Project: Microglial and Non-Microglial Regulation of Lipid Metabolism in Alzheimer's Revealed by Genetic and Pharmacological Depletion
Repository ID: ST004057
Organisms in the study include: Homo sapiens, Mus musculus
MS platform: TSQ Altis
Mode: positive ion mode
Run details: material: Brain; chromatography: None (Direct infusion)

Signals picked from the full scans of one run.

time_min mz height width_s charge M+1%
0.04 656.9 1.3e5 5 - -
0.05 671.1 2.4e5 3 - -
0.07 968.7 2.0e5 3 - -
0.07 979.6 1.5e5 5 - -
0.09 935.7 2.1e5 3 - -
0.09 587.7 1.3e5 3 - -
0.11 654.4 3.6e5 20 - -
0.11 886.1 2.0e5 4 - -
0.11 922.7 1.3e5 3 - -
0.12 557.7 3.3e5 13 - -
0.12 556.8 3.2e5 5 - -
0.13 625.6 2.4e5 7 - -
0.13 515.5 3.6e5 7 - -
0.13 591.5 3.5e5 4 - -
0.13 717.9 3.4e5 11 - -
0.13 843.0 3.3e5 4 - -
0.13 513.6 3.3e5 4 - -
0.13 505.8 3.1e5 2 - -
0.13 973.0 3.0e5 19 - -
0.13 918.2 3.0e5 3 - -
0.13 579.7 2.6e5 3 - -
0.14 655.8 3.7e5 6 - -
0.14 955.7 3.5e5 9 - -
0.14 616.8 3.5e5 5 - -
0.14 928.3 3.2e5 5 - -
0.14 980.2 3.1e5 3 1 93
0.14 884.8 3.1e5 6 - -
0.14 851.2 3.0e5 7 - -
0.14 861.9 3.0e5 4 - -
0.14 959.7 2.8e5 6 - -
0.14 604.9 2.7e5 5 - -
0.14 920.7 2.7e5 5 1 89
0.14 987.9 2.6e5 10 1 84
0.14 610.0 2.1e5 6 - -
0.15 725.8 3.8e5 5 - -
0.15 881.3 3.3e5 13 - -
0.15 519.9 3.2e5 5 - -
0.15 927.3 3.0e5 3 - -
0.15 690.0 2.5e5 5 - -
0.15 995.0 2.3e5 4 - -
0.16 959.4 3.5e5 22 - -
0.16 621.8 3.3e5 8 - -
0.16 540.6 2.9e5 4 - -
0.16 906.0 2.4e5 4 - -
0.17 997.6 3.6e5 23 - -
0.17 972.0 3.1e5 6 - -
0.17 961.0 3.0e5 6 - -
0.17 514.0 3.0e5 5 - -
0.17 983.0 2.8e5 4 1 89
0.17 995.5 2.8e5 3 - -
0.17 829.9 2.4e5 4 - -
0.18 910.1 3.5e5 4 - -
0.18 870.0 3.4e5 6 - -
0.18 801.9 3.2e5 3 - -
0.18 584.7 3.1e5 5 - -
0.18 939.9 3.1e5 6 - -
0.18 988.3 2.7e5 6 1 94
0.18 933.9 2.7e5 8 - -
0.18 894.7 3.7e5 4 - -
0.18 866.0 3.6e5 9 1 79
0.18 565.6 3.5e5 3 - -
0.18 985.5 3.4e5 23 - -
0.18 649.0 3.1e5 9 - -
0.18 939.2 3.0e5 6 - -
0.18 992.6 2.9e5 9 1 97
0.18 984.4 2.8e5 7 - -
0.19 867.4 3.6e5 11 - -
0.19 932.6 3.5e5 4 - -
0.19 676.7 3.4e5 6 - -
0.19 645.8 3.4e5 10 - -
0.19 527.4 3.4e5 5 - -
0.19 690.2 3.2e5 9 - -
0.19 968.6 3.1e5 5 - -
0.19 917.6 3.0e5 10 - -
0.20 961.7 3.7e5 28 - -
0.20 935.1 3.6e5 3 - -
0.20 646.7 3.4e5 5 - -
0.20 560.4 3.3e5 16 - -
0.20 620.3 3.1e5 6 - -
0.20 728.0 3.1e5 4 - -
0.21 925.2 3.4e5 12 - -
0.21 978.6 3.3e5 13 1 90
0.21 983.3 3.0e5 7 - -
0.21 966.7 2.8e5 4 - -
0.21 957.8 2.7e5 6 - -
0.21 859.9 2.5e5 8 - -
0.21 955.3 2.2e5 4 - -
0.22 687.9 3.7e5 7 - -
0.22 509.6 3.6e5 5 - -
0.22 932.8 3.4e5 11 - -
0.22 644.9 3.1e5 3 - -
0.22 536.8 3.1e5 7 - -
0.22 961.1 2.8e5 5 - -
0.22 528.5 2.7e5 6 - -
0.22 995.9 2.5e5 9 - -
0.22 563.8 2.5e5 4 - -
0.23 512.7 3.7e5 8 - -
0.23 650.5 3.7e5 14 - -
0.23 720.0 3.6e5 5 - -
0.23 544.8 3.6e5 7 - -
0.23 619.8 3.6e5 22 - -
0.23 979.2 3.0e5 10 - -
0.23 935.9 3.0e5 10 - -
0.23 950.6 3.0e5 9 - -
0.23 628.6 3.7e5 22 - -
0.23 926.8 3.3e5 6 - -
0.23 958.9 3.2e5 9 - -
0.23 954.0 3.1e5 15 - -
0.24 624.8 3.8e5 10 - -
0.24 914.6 3.7e5 13 - -
0.24 665.2 3.6e5 17 - -
0.24 871.6 3.4e5 23 - -
0.24 505.3 3.2e5 4 - -
0.24 811.8 2.8e5 5 - -
0.24 967.8 2.6e5 10 - -
0.25 880.8 3.6e5 3 - -
0.25 500.3 3.4e5 57 - -
0.25 639.7 3.4e5 7 - -
0.25 904.0 3.3e5 3 - -
0.25 971.5 3.0e5 13 - -
0.25 825.0 3.0e5 9 - -
0.27 561.0 3.6e5 8 - -
0.27 899.3 3.5e5 9 - -
0.27 916.2 3.3e5 6 - -
0.27 998.3 3.2e5 6 - -
0.27 993.0 2.7e5 5 - -
0.28 656.7 3.3e5 6 - -
0.28 887.2 3.3e5 11 - -
0.28 984.9 2.7e5 10 - -
0.28 555.8 3.6e5 10 - -
0.28 829.7 3.4e5 3 - -
0.28 641.6 3.4e5 7 - -
0.28 962.6 3.4e5 14 - -
0.28 950.0 3.3e5 14 1 84
0.28 542.6 3.3e5 13 - -
0.28 970.6 3.3e5 6 - -
0.28 933.5 2.9e5 9 - -
0.28 988.7 2.9e5 9 - -
0.28 921.9 2.5e5 4 - -
0.28 875.1 2.4e5 11 - -
0.28 837.1 2.2e5 5 - -
0.29 895.9 3.5e5 9 - -
0.29 911.7 3.3e5 13 - -
0.29 932.0 3.0e5 7 - -
0.29 714.1 2.7e5 6 - -
0.29 979.7 2.7e5 5 1 99
0.29 996.2 2.6e5 3 - -
0.30 584.8 3.6e5 15 - -
0.30 620.7 3.6e5 9 - -
0.30 989.6 3.1e5 9 - -
0.30 609.9 3.0e5 5 - -
0.30 541.6 2.7e5 6 - -
0.31 949.4 3.1e5 7 - -
0.31 983.0 2.2e5 2 - -
0.32 648.0 3.6e5 5 - -
0.32 646.3 3.4e5 9 - -
0.32 941.1 3.2e5 3 - -
0.32 994.6 3.0e5 7 - -
0.32 540.7 3.0e5 7 - -
0.32 879.9 2.9e5 12 - -
0.32 892.1 2.6e5 3 - -
0.33 640.0 3.4e5 9 - -
0.33 964.2 3.2e5 8 - -
0.33 886.7 3.1e5 14 - -
0.33 980.4 3.0e5 9 - -
0.33 991.9 2.8e5 7 - -
0.33 977.3 2.6e5 11 - -
0.33 587.8 3.6e5 17 - -
0.33 871.0 3.6e5 9 - -
0.33 973.8 3.1e5 11 - -
0.33 543.7 2.8e5 11 - -
0.33 935.4 2.7e5 7 - -
0.33 689.9 2.6e5 3 - -
0.34 729.0 3.6e5 19 - -
0.34 836.8 3.3e5 2 - -
0.34 607.9 3.3e5 5 - -
0.34 622.0 3.2e5 6 - -
0.34 630.1 3.2e5 6 - -
0.34 845.2 3.2e5 6 - -
0.34 601.8 3.2e5 8 - -
0.34 981.9 3.0e5 5 - -
0.35 913.0 3.4e5 6 - -
0.35 972.3 3.3e5 17 - -
0.35 922.3 3.3e5 5 - -
0.35 728.1 3.3e5 5 - -
0.35 968.4 3.2e5 18 - -
0.35 939.5 3.1e5 15 - -
0.35 611.5 2.9e5 9 - -
0.36 888.2 3.7e5 4 - -
0.36 663.1 3.7e5 16 - -
0.36 652.9 3.6e5 8 - -
0.36 602.2 3.5e5 17 - -
0.36 689.4 3.5e5 8 - -
0.36 505.2 3.3e5 15 - -
0.36 911.3 3.3e5 6 - -
0.36 925.8 3.3e5 9 - -
0.36 883.3 3.2e5 14 - -
0.36 907.2 3.1e5 8 - -
0.36 520.7 2.8e5 4 - -
0.36 979.3 2.8e5 4 - -
0.37 513.9 3.7e5 3 - -
0.37 996.6 3.6e5 21 - -
0.37 646.8 3.6e5 18 - -
0.37 672.4 3.2e5 15 - -
0.37 686.3 3.2e5 9 - -
0.37 986.2 3.0e5 17 - -
0.37 826.0 2.9e5 5 - -
0.37 977.6 2.7e5 10 - -
0.37 521.5 2.6e5 5 - -
0.37 504.3 2.5e5 6 - -
0.38 881.5 3.5e5 24 - -
0.38 981.4 3.5e5 39 - -
0.38 718.1 3.3e5 8 - -
0.38 962.7 3.3e5 18 - -
0.38 612.0 3.2e5 17 - -
0.38 731.1 3.2e5 4 - -
0.38 527.9 3.2e5 3 - -
0.38 650.5 3.1e5 2 - -
0.38 522.3 3.1e5 4 - -
0.38 971.3 2.9e5 8 - -
0.38 620.2 2.8e5 6 - -
0.38 624.3 3.8e5 11 - -
0.38 644.7 3.7e5 8 - -
0.38 960.2 3.6e5 20 1 86
0.38 557.8 3.6e5 12 - -
0.38 691.3 3.6e5 5 - -
0.38 703.7 3.6e5 4 - -
0.38 993.5 3.3e5 8 1 94
0.38 906.8 3.2e5 6 - -
0.38 955.6 3.0e5 7 - -
0.38 559.8 3.0e5 14 - -
0.38 623.6 2.9e5 11 - -
0.38 535.4 2.8e5 12 - -
0.38 988.5 2.7e5 5 - -
0.38 967.4 2.6e5 13 - -
0.39 629.7 3.7e5 18 - -
0.39 727.1 3.6e5 20 - -
0.39 533.6 3.4e5 21 - -
0.39 917.2 3.2e5 10 - -
0.39 666.9 3.1e5 5 - -
0.39 518.9 3.0e5 6 - -
0.39 909.7 2.7e5 3 - -
0.40 630.8 3.7e5 11 - -
0.40 748.1 3.7e5 4 - -
0.40 603.2 3.7e5 9 - -
0.40 987.8 3.4e5 13 - -
0.40 648.4 3.3e5 7 - -
0.40 541.8 3.1e5 3 - -
0.40 977.2 2.7e5 5 - -
0.40 672.0 2.6e5 4 - -
0.41 899.5 3.7e5 12 - -
0.41 971.8 3.0e5 7 - -
0.41 999.4 2.8e5 20 - -
0.41 905.0 2.6e5 4 - -
0.42 836.0 3.6e5 8 - -
0.42 720.0 3.5e5 11 - -
0.42 982.3 3.2e5 6 - -
0.42 611.7 3.0e5 22 - -
0.42 889.8 3.0e5 7 - -
0.42 954.0 2.6e5 4 - -
0.43 957.1 3.7e5 15 - -
0.43 974.4 3.6e5 20 - -
0.43 591.3 3.5e5 18 - -
0.43 887.7 3.3e5 13 - -
0.43 702.0 3.0e5 4 - -
0.43 672.9 3.7e5 6 - -
0.43 964.4 3.5e5 26 - -
0.43 927.0 3.4e5 2 - -
0.43 714.7 3.3e5 6 - -
0.43 715.8 3.3e5 3 - -
0.43 906.0 3.1e5 7 - -
0.44 916.1 3.5e5 11 - -
0.44 858.1 3.4e5 3 - -
0.44 824.7 3.4e5 6 - -
0.44 678.2 3.4e5 7 - -
0.44 948.1 3.3e5 2 - -
0.44 995.8 3.2e5 7 - -
0.44 654.4 3.1e5 21 - -
0.44 539.7 2.9e5 3 - -
0.44 691.7 2.9e5 4 - -
0.44 907.6 2.8e5 12 - -
0.45 629.8 3.8e5 11 - -
0.45 880.3 3.7e5 11 - -
0.45 923.0 3.5e5 6 - -
0.46 937.4 3.4e5 12 - -
0.46 978.4 3.1e5 21 - -
0.46 976.1 3.0e5 6 - -
0.46 965.7 3.0e5 23 - -
0.46 967.8 2.2e5 4 - -
0.47 903.6 3.4e5 18 - -
0.47 954.6 3.3e5 14 1 87
0.47 889.0 3.0e5 4 - -
0.47 571.6 2.8e5 3 - -
0.47 684.8 2.6e5 4 - -
0.48 660.0 3.4e5 11 - -
0.48 962.4 3.3e5 6 - -
0.48 956.5 3.2e5 20 - -
0.48 868.7 3.2e5 5 - -
0.48 950.7 3.0e5 14 - -
0.48 898.8 2.8e5 3 - -
0.49 585.5 3.7e5 21 - -
0.49 503.2 3.7e5 14 - -
0.49 969.2 3.6e5 8 1 98
0.49 980.5 3.6e5 26 - -
0.49 884.1 3.4e5 5 - -
0.49 825.9 3.3e5 16 - -
0.49 916.7 3.1e5 15 - -
0.49 974.9 2.9e5 17 - -
0.49 984.5 2.9e5 11 - -
0.49 714.5 3.7e5 14 - -
0.49 900.3 3.6e5 16 - -
0.49 938.1 3.0e5 6 1 86
0.49 837.2 2.8e5 7 - -
0.50 966.5 3.7e5 17 - -
0.50 997.2 3.7e5 16 - -
0.50 612.5 3.5e5 20 - -
0.50 869.5 3.5e5 7 - -
0.50 999.1 3.4e5 4 - -
0.50 992.5 3.4e5 24 - -
0.50 887.3 2.9e5 12 - -
0.50 989.9 2.7e5 11 - -
0.50 909.0 2.3e5 3 - -
0.51 588.2 3.5e5 17 - -
0.51 974.1 3.3e5 4 - -
0.51 935.8 3.2e5 8 - -
0.51 955.3 3.0e5 10 - -
0.51 979.6 3.0e5 9 - -
0.51 668.2 2.9e5 3 - -
0.53 630.5 3.6e5 20 - -
0.53 859.0 3.6e5 19 - -
0.53 878.0 3.6e5 5 - -
0.53 689.0 3.5e5 14 - -
0.53 697.0 3.3e5 9 - -
0.53 857.4 3.2e5 6 - -
0.53 581.9 3.2e5 22 - -
0.53 620.4 3.1e5 2 - -
0.53 995.2 2.4e5 7 - -
0.54 968.7 3.7e5 14 - -
0.54 872.7 3.2e5 12 - -
0.54 971.6 3.1e5 3 - -
0.54 927.2 3.0e5 15 - -
0.54 579.4 2.4e5 5 - -
0.54 937.7 3.5e5 9 - -
0.54 894.7 3.3e5 4 - -
0.54 956.2 3.2e5 6 - -
0.54 572.1 3.1e5 2 - -
0.54 958.9 3.0e5 12 - -
0.54 987.5 2.8e5 5 - -
0.54 950.5 2.8e5 5 - -
0.54 886.2 2.5e5 2 - -
0.54 504.3 2.5e5 6 - -
0.54 941.9 2.3e5 4 - -
0.55 943.8 3.6e5 10 - -
0.55 612.1 3.5e5 5 - -
0.55 585.0 3.3e5 6 - -
0.56 998.4 3.5e5 24 - -
0.56 602.2 3.4e5 4 - -
0.56 985.7 3.4e5 10 - -
0.56 647.5 3.0e5 6 - -
0.56 707.8 3.0e5 6 - -
0.56 839.9 2.8e5 4 - -
0.56 940.4 2.7e5 5 - -
0.57 649.9 3.6e5 10 - -
0.57 587.5 3.3e5 10 - -
0.57 977.3 3.2e5 5 - -
0.57 708.9 3.1e5 4 - -
0.57 515.4 2.9e5 2 - -
0.57 942.3 2.9e5 8 - -
0.57 993.4 2.6e5 10 - -
0.58 622.1 3.6e5 14 - -
0.58 673.7 3.3e5 6 - -
0.58 594.0 3.2e5 4 - -
0.58 980.0 3.2e5 10 - -
0.58 585.4 3.1e5 6 - -
0.58 652.7 2.9e5 3 - -
0.58 919.3 2.5e5 4 - -
0.59 510.4 3.8e5 4 - -
0.59 862.9 3.5e5 15 - -
0.59 912.5 3.4e5 12 - -
0.59 609.8 3.2e5 4 - -
0.59 944.1 3.0e5 4 - -
0.59 908.1 2.5e5 7 - -
0.59 869.2 3.8e5 12 - -
0.59 601.7 3.6e5 8 - -
0.59 672.2 3.5e5 8 - -
0.59 890.9 3.5e5 8 - -
0.59 607.7 3.3e5 8 - -
0.59 937.3 2.9e5 5 - -
0.60 581.0 3.7e5 15 - -
0.60 898.1 3.3e5 16 - -
0.60 598.5 3.3e5 6 - -
0.60 942.6 2.6e5 5 - -
0.60 656.1 2.6e5 9 - -
0.61 921.9 3.4e5 15 - -
0.61 673.0 3.2e5 7 - -
0.61 997.4 3.1e5 9 - -
0.61 991.4 2.8e5 3 - -
0.61 936.8 2.8e5 4 - -
0.61 964.9 2.0e5 5 - -
0.62 910.8 3.6e5 8 - -
